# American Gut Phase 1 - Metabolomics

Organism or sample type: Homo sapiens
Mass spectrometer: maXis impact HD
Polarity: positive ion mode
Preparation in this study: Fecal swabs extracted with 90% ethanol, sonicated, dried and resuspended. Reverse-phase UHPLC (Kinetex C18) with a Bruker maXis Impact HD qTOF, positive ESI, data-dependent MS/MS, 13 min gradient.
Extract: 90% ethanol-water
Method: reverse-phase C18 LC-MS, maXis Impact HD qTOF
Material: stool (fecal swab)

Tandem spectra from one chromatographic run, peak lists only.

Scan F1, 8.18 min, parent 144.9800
vs 60-100%: 121.966 144.980 131.960
w 0-5%: 123.962 133.962 132.962

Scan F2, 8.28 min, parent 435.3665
vs 60-100%: 98.984
m 5-25%: 267.168 182.990
w 0-5%: 80.973 415.358 194.993 179.000 85.099 377.238 283.274 197.014 307.174 284.293 258.280

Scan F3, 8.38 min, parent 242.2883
vs 60-100%: 85.100
s 25-60%: 83.085

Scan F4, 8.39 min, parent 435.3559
vs 60-100%: 98.983
m 5-25%: 267.171 85.099 433.299 123.083
w 0-5%: 99.116 179.994 390.226 357.221 98.962 224.277 228.200 277.223 247.982 433.262 111.117 417.368 123.114

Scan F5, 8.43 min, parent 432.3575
vs 60-100%: 98.984
m 5-25%: 432.352 191.109 267.168 191.085 417.384 194.992 326.301
w 0-5%: 188.083 415.227 99.116 351.366 147.111 164.071 176.002 244.019 430.338 414.354 178.998 415.356 327.326 180.001

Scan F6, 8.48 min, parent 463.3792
vs 60-100%: 463.377 137.058 133.085 445.367 153.862 195.115
s 25-60%: 120.081 247.020 329.158 136.121 410.089 121.097 227.195 281.040 97.104 207.212 228.240 168.066 299.055 249.103 165.092 223.066

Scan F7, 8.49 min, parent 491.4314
vs 60-100%: 311.295 491.425 89.058 239.151
s 25-60%: 177.108 489.321
m 5-25%: 312.296 377.190 432.323 475.291 115.073 489.244 85.102 107.067 429.452 489.435 173.156 253.285 447.413 113.129 205.106 465.380

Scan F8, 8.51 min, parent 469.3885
vs 60-100%: 466.534 469.386
s 25-60%: 467.535
m 5-25%: 467.330
w 0-5%: 189.159 466.455 450.717 467.297 242.282 312.293 261.150 299.318 174.162 270.284 240.154 287.151 429.370 177.083 275.187 426.412 159.111 424.322

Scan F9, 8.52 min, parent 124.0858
vs 60-100%: 124.086
w 0-5%: 100.945

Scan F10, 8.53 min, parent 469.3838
vs 60-100%: 469.384 466.533
s 25-60%: 467.539
m 5-25%: 467.336
w 0-5%: 243.285 467.263 466.164 467.174 371.898 467.212 173.026 467.452 380.234 218.023 424.173 92.015 361.363 355.167 414.202 466.363

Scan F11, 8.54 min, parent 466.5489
vs 60-100%: 447.404
s 25-60%: 283.184 448.406 214.871 405.380 415.835 227.199 379.724 435.723 464.494 198.151 97.099 390.377 464.815
m 5-25%: 169.194 312.306 422.372 405.299 243.123 408.259 151.096 463.451

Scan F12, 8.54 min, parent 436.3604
vs 60-100%: 98.983
w 0-5%: 436.365 199.989 434.709 85.101 434.379 182.981 226.147 107.963 346.846 420.020

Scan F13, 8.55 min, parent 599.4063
vs 60-100%: 227.201
s 25-60%: 87.041
m 5-25%: 228.200 199.170 599.412 597.455 257.273 173.152 263.233 596.607 284.281 233.177 178.116 289.244 301.706 194.119 309.288 137.136 140.070 173.110 176.133 200.122

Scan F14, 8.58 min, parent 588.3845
vs 60-100%: 588.388 227.200
m 5-25%: 117.089 586.419 586.055 585.390 255.226 175.133 133.088 228.190 173.150 585.900 486.328 558.014 310.313
w 0-5%: 567.508 87.043 202.145 256.234 277.189 549.500 550.494

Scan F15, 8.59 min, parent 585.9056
vs 60-100%: 227.198 585.909 228.204 283.264
s 25-60%: 583.384 81.069 115.111 117.089 99.079 133.085 309.293 583.424 115.074 345.239 569.504 86.059 283.287 361.357 558.009 568.503
m 5-25%: 167.146 309.194

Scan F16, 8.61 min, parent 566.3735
vs 60-100%: 566.377
s 25-60%: 227.199 310.311
m 5-25%: 228.203 282.273 311.292 283.267 563.379 117.090 302.833 199.171 345.237 95.088 131.068 89.058 159.098
w 0-5%: 199.101 311.246 299.305 175.096 359.894 487.316

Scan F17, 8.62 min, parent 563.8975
vs 60-100%: 227.198 310.308
s 25-60%: 561.341 282.279 165.088 562.338 183.170 563.901
m 5-25%: 299.302 228.207 283.285 561.488 99.042 547.486 327.331 389.339 176.137 161.128 561.531 87.045 281.293 199.158

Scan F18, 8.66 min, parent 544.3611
vs 60-100%: 544.359
m 5-25%: 227.203 186.123 541.880 541.369 179.068 81.031 117.090 301.211 252.194 133.084 215.148 542.374 87.044 244.167 302.219 155.106 171.144 175.156 403.987 89.062 183.159

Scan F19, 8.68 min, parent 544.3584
vs 60-100%: 544.363
m 5-25%: 541.377 283.262 118.085 117.095 270.128 384.813 542.845 186.123 541.529 542.487 171.138 188.089 95.083 182.105 235.151 256.973 305.874
w 0-5%: 81.028 542.335 155.056 312.119

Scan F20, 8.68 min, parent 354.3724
vs 60-100%: 354.376
m 5-25%: 284.293 229.209 311.364 226.184 195.120 340.824 352.026 310.309 336.297

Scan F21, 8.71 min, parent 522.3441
vs 60-100%: 522.349
s 25-60%: 520.587
m 5-25%: 119.088 519.466 98.977 281.779 227.194 311.293 189.155 125.093 171.143 371.235 500.754 520.386 343.913 409.197 292.804 520.487 387.237 430.064 249.805 270.315

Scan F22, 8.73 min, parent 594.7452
vs 60-100%: 310.311 117.090
s 25-60%: 311.295 233.167 165.089 171.135 255.234 199.176 328.341 592.485 283.267 108.084
m 5-25%: 580.509 335.262 592.545 135.115 227.202 237.810 211.133 259.853 503.313 124.006

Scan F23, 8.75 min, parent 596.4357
vs 60-100%: 310.312 186.792 87.042
s 25-60%: 311.321 186.124 593.585 175.128 117.053 81.028 233.170 165.093
m 5-25%: 397.258 167.924 333.241 594.599 244.816 273.167 592.757 175.091 144.103 99.081 179.100

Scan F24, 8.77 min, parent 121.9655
vs 60-100%: 121.965

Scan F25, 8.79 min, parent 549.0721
vs 60-100%: 117.089 175.130
m 5-25%: 165.091 291.216 282.279 204.157 171.137 175.089 176.805 146.112 407.288 203.188 425.964 120.968 137.104 367.267 190.908 108.086 81.029 166.124 174.146 534.506

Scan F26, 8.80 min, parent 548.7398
vs 60-100%: 117.089
s 25-60%: 175.134
m 5-25%: 176.134 146.114 233.178 137.110 118.090 234.180 87.044 453.865 108.088 546.388 291.224 545.399 255.234 271.205 108.069 165.093 183.179 313.025 523.365 177.107

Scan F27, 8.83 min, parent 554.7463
vs 60-100%: 117.090
s 25-60%: 175.135 81.030 291.219 233.170
m 5-25%: 215.141 118.094 157.099 195.148 186.115 137.096 255.153 244.164 195.208 99.080 101.094 427.801 158.120 115.074 168.032 475.087 291.292

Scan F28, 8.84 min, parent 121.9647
vs 60-100%: 121.965
m 5-25%: 122.095

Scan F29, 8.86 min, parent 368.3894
vs 60-100%: 368.384
m 5-25%: 366.369 185.180 183.188 161.123 349.305 117.092 349.349 250.966 166.153 97.100 239.036
w 0-5%: 166.981 297.957 83.048 198.181 284.294 233.159

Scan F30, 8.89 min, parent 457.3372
vs 60-100%: 457.339
m 5-25%: 109.102 165.090
w 0-5%: 399.161 387.087 233.191 190.911 295.313 289.168 455.333 235.047 455.391 252.965 441.275 207.174 120.085 327.168

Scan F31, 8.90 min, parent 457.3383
vs 60-100%: 457.340
m 5-25%: 109.100 421.403 197.220 225.039 356.188 454.534 190.901 285.243
w 0-5%: 233.189 455.356 283.264 220.208 222.217 455.433 411.275 455.327 200.180 324.292

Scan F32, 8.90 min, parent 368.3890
vs 60-100%: 368.393
m 5-25%: 366.368 232.070 128.107 175.131 310.231 183.183 350.916 332.324 311.193 366.244 342.022 175.110 184.171 261.250

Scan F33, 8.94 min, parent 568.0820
vs 60-100%: 310.307 282.279 565.567
s 25-60%: 283.280 175.129 117.090 313.272
m 5-25%: 233.185 99.076 311.319 281.295 81.031 327.338 250.826 159.105 255.155 299.304 87.042 115.064 103.094 226.027 566.320

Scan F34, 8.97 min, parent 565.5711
vs 60-100%: 282.276 565.567 310.310
s 25-60%: 117.091 281.298
m 5-25%: 233.172 311.315 175.131 283.292 562.343 562.412 309.322 312.315 299.301 349.260 327.335 195.144 281.141 563.369 282.311 291.227 313.268

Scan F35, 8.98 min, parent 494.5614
vs 60-100%: 494.567
s 25-60%: 98.983
w 0-5%: 435.355 436.360 315.834 271.320 469.842 492.559 407.216 210.112 267.165 87.042 270.279 388.794 116.994 199.166 383.123 99.987 188.010 200.870 189.174 269.296

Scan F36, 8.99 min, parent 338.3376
vs 60-100%: 83.084 128.106 111.116 321.312 163.020 125.094
s 25-60%: 82.063 195.131 79.049 112.122 97.100 87.064 170.150 279.237 135.117 81.071 213.878 97.064 114.128 125.131 221.216 233.195

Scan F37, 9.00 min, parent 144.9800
vs 60-100%: 121.965
s 25-60%: 131.960 144.981
w 0-5%: 123.966

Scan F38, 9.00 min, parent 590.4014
vs 60-100%: 590.403
s 25-60%: 587.543 117.090
m 5-25%: 186.119 255.232 310.302 588.540 588.419 387.244 334.239 215.146 309.325 175.130 545.325 239.125 251.189 256.229 101.054 311.295 165.094 261.172 530.347

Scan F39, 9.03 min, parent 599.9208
vs 60-100%: 599.918 227.201
s 25-60%: 87.043 228.206
m 5-25%: 199.165 255.230 597.398 200.914 323.226 256.238 267.846 291.100 510.369 597.590 213.143 103.074 95.088 155.071 235.027 519.395 172.109 283.234

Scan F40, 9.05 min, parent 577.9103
vs 60-100%: 117.090 175.131
s 25-60%: 115.074 255.231 186.124 575.418
m 5-25%: 389.250 157.104 137.101 324.284 575.377 256.238 215.144 427.298 233.172 291.217 296.250 313.214 99.078 267.274 499.265 282.283

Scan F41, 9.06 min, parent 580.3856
vs 60-100%: 580.389
s 25-60%: 117.089
m 5-25%: 186.120 255.232 81.029 282.271 324.290 543.469 578.410 425.220 215.142 226.874 227.204 97.100 115.071 233.170 296.260 313.283 267.179 559.495 577.368 331.231

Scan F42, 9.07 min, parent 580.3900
vs 60-100%: 580.393
m 5-25%: 117.090 186.122 282.279 350.220 578.409 577.400 227.200 283.271 211.206 199.170 310.311 302.708 233.169 559.475 577.906 255.227 297.300 279.236 295.324 351.220 478.351

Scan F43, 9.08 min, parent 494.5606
vs 60-100%: 494.565
m 5-25%: 98.983
w 0-5%: 457.342 267.169 435.359 242.287 85.103 85.068 375.784 365.163 453.335 268.182 309.814 375.288 83.086 175.146 241.194 431.382 283.205 298.006 477.816 119.083

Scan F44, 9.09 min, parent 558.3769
vs 60-100%: 124.084 558.376
s 25-60%: 556.370 166.094 227.213 503.334
m 5-25%: 537.478 171.017 556.424 161.135 277.231 555.888 145.087 425.345 555.403 115.100 165.090 352.812 265.220 515.311 555.556 197.181

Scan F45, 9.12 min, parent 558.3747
vs 60-100%: 558.383
s 25-60%: 124.085 556.442
m 5-25%: 499.458 515.345 87.045 83.080 128.073 337.237 116.078 145.086 203.128 385.213 84.040 288.823 355.345 556.352 243.158 268.233 389.087 530.291 165.068

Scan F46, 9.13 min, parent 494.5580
vs 60-100%: 494.565
m 5-25%: 98.983
w 0-5%: 267.165 457.335 270.312 318.795 435.359 492.898 242.287 453.331 492.561 87.040 121.099 210.150 252.809 489.913 438.221 270.294 312.197 491.540 141.164 462.463

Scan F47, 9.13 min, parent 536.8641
vs 60-100%: 282.280
s 25-60%: 536.871 299.304
m 5-25%: 283.279 299.064 87.042 99.076 533.838 198.911 136.120 255.223 309.032 398.283 480.294 274.798 323.220 428.800 150.129 212.049 155.107 282.221 300.259

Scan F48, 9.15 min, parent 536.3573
vs 60-100%: 282.281
s 25-60%: 536.364
m 5-25%: 198.909 299.305 283.278 223.064 191.131 281.288 366.180 533.376 98.983 489.269 471.785 533.873 310.314 227.196 80.973 229.204 371.089 533.486 305.141 157.125

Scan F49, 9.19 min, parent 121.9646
vs 60-100%: 121.965
m 5-25%: 122.095
w 0-5%: 122.351

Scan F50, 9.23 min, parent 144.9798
vs 60-100%: 121.965
s 25-60%: 131.960 144.981
w 0-5%: 122.966 133.958

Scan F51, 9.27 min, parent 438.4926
vs 60-100%: 98.983
m 5-25%: 116.992 100.989
w 0-5%: 87.044 99.986

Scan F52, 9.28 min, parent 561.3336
vs 60-100%: 310.309 282.278 561.327
s 25-60%: 559.381
m 5-25%: 327.334 281.294 559.317 216.935 559.507 299.311 175.131 559.470 124.091 190.900 499.282 148.134 226.250 161.123 540.531 309.325 124.041 540.497

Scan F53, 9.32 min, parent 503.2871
vs 60-100%: 501.376 501.333 500.424
s 25-60%: 454.423 267.112 487.271 484.452 245.191 169.992 367.219
m 5-25%: 286.814 319.141 500.189 411.266 501.521 465.433 287.126 456.402 457.291

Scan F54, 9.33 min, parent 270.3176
vs 60-100%: 270.314
m 5-25%: 99.115 149.066 268.225 109.096

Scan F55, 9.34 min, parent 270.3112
vs 60-100%: 270.313
w 0-5%: 230.134 85.103 189.114

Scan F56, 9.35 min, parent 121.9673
vs 60-100%: 121.964
w 0-5%: 87.816

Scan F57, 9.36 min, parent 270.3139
vs 60-100%: 270.312
m 5-25%: 85.098 227.257 254.257 227.181

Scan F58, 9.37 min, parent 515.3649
vs 60-100%: 468.427 84.042 512.381
s 25-60%: 168.921 512.499 494.512 513.350 247.033 479.312 243.191 513.496 270.277 284.233 351.869 411.267 467.296 471.308 181.948 496.393 512.450 495.373

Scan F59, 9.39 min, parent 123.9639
vs 60-100%: 123.962
m 5-25%: 82.061 84.042

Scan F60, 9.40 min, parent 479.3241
vs 60-100%: 98.982
s 25-60%: 479.328 435.353
m 5-25%: 87.041 405.202 267.169 477.378 477.297 206.225 458.841 259.109 390.796 86.102 99.081 251.121 435.406 399.316 445.784 311.112 207.137 268.168 350.167
